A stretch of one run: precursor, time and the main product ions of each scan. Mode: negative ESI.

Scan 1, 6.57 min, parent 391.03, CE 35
<Mz>111.01 190.91 215.98 216.94 217.96 371.93 372.96</Mz>
<int>26 92 258 1000 50 22 95</int>

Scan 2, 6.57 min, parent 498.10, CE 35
<Mz>179.05 190.93 210.17 224.03 253.97 254.97 271.99 272.95 305.10 306.09 307.14 337.05 367.95 444.98 463.01 464.01 465.10 478.96 480.16 481.08</Mz>
<int>36 1000 46 28 313 21 279 49 43 260 43 94 74 60 708 88 50 139 59 27</int>

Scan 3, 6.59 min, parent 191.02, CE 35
<Mz>110.86 111.81 172.87</Mz>
<int>1000 60 239</int>

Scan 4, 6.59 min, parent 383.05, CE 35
<Mz>190.92</Mz>
<int>1000</int>

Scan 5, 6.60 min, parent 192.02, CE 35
<Mz>110.88 111.92 128.93 172.95</Mz>
<int>1000 51 25 247</int>

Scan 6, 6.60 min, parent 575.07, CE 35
<Mz>181.90 190.88 191.94 255.22 266.23 266.96 275.25 288.02 306.23 368.02 381.18 382.34 384.42 402.71 417.10 428.04 438.75 455.07 469.85 473.47 475.16 476.06 477.07 485.97 487.19 493.13 508.22 509.76 512.07 528.34 530.00 531.17 541.18 555.18 555.91 573.41</Mz>
<int>42 279 45 74 66 40 51 48 81 54 109 129 91 38 35 42 97 83 122 64 497 133 90 78 123 35 45 63 99 62 1000 156 42 143 279 54</int>

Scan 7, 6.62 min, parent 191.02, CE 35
<Mz>110.91 111.90 129.01 172.89</Mz>
<int>1000 54 23 236</int>

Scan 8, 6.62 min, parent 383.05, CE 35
<Mz>190.97</Mz>
<int>1000</int>

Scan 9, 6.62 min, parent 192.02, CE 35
<Mz>110.88 111.94 128.97 172.98</Mz>
<int>1000 56 24 203</int>

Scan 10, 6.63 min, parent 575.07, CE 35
<Mz>171.16 191.06 221.15 227.19 276.97 288.07 289.82 312.96 323.08 359.17 369.96 382.72 384.09 418.14 428.47 435.76 440.21 466.67 472.25 475.12 476.13 477.00 486.97 488.52 497.54 501.89 509.12 512.05 528.78 530.05 533.18 541.19 555.15 556.07 557.20 558.25</Mz>
<int>66 400 102 63 45 66 49 75 83 48 78 372 62 58 62 48 55 105 165 474 544 55 94 66 45 187 121 195 142 1000 59 104 139 297 75 159</int>

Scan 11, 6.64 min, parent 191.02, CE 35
<Mz>110.89 111.91 129.01 172.88</Mz>
<int>1000 53 24 272</int>

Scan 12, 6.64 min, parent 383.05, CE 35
<Mz>190.96</Mz>
<int>1000</int>

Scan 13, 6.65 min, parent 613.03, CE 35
<Mz>420.86 421.98</Mz>
<int>1000 34</int>

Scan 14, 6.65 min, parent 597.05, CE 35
<Mz>190.94 403.01 404.88 405.99 421.04 433.02 497.03 498.07 579.22</Mz>
<int>54 38 1000 41 24 52 33 56 32</int>

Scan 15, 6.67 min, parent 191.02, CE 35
<Mz>110.87 111.88 128.92 172.89 174.02</Mz>
<int>1000 61 23 248 22</int>

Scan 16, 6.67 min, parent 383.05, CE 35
<Mz>190.92</Mz>
<int>1000</int>

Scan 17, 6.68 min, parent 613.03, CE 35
<Mz>420.84 421.89</Mz>
<int>1000 25</int>

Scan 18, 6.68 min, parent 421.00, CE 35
<Mz>190.91 191.98 316.89 402.80</Mz>
<int>1000 26 30 59</int>

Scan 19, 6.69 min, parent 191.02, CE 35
<Mz>110.90 111.88 129.02 172.91</Mz>
<int>1000 54 25 277</int>

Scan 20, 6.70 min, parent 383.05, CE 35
<Mz>190.96</Mz>
<int>1000</int>

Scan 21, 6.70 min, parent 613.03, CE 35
<Mz>420.80 421.85</Mz>
<int>1000 24</int>

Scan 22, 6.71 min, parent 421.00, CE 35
<Mz>190.98 192.02 316.88 402.91</Mz>
<int>1000 28 31 72</int>

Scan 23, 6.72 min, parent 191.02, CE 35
<Mz>110.89 111.94 128.89 172.91 173.90</Mz>
<int>1000 58 22 277 25</int>

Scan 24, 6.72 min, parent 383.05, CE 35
<Mz>190.95 363.17</Mz>
<int>1000 28</int>

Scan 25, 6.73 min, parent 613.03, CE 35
<Mz>420.87</Mz>
<int>1000</int>

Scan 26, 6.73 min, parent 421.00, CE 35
<Mz>172.96 190.97 192.02 316.99 402.74</Mz>
<int>26 1000 32 29 84</int>

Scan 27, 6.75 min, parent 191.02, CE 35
<Mz>110.94 111.90 128.96 172.91</Mz>
<int>1000 54 24 332</int>

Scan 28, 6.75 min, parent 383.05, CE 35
<Mz>190.92 252.91 302.05 363.18</Mz>
<int>1000 21 38 20</int>

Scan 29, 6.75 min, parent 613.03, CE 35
<Mz>420.84</Mz>
<int>1000</int>

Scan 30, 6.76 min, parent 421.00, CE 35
<Mz>172.92 190.98 192.02 316.97 402.80</Mz>
<int>22 1000 31 34 62</int>

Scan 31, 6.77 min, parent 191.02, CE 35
<Mz>110.89 111.97 128.92 172.87</Mz>
<int>1000 60 23 288</int>

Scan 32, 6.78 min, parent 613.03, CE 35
<Mz>420.81</Mz>
<int>1000</int>

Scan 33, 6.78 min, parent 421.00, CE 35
<Mz>173.07 190.93 191.93 316.88 402.90</Mz>
<int>22 1000 39 47 70</int>

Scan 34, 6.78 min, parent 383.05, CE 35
<Mz>190.96 252.95 255.05 302.00</Mz>
<int>1000 67 33 52</int>

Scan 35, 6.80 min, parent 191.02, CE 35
<Mz>110.94 111.99 128.99 172.84 173.90</Mz>
<int>1000 48 25 329 24</int>

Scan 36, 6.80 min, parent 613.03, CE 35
<Mz>420.87</Mz>
<int>1000</int>

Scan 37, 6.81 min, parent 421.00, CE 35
<Mz>172.99 190.94 191.84 316.92 402.83</Mz>
<int>29 1000 35 43 80</int>

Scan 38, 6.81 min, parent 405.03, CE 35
<Mz>172.94 190.95 191.91 386.94</Mz>
<int>29 1000 63 106</int>

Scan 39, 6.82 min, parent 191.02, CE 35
<Mz>110.89 112.00 129.02 172.89 173.95</Mz>
<int>1000 47 22 329 25</int>

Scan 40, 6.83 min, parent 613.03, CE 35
<Mz>420.87 421.99</Mz>
<int>1000 31</int>

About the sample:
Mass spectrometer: Thermo Scientific LTQ FT
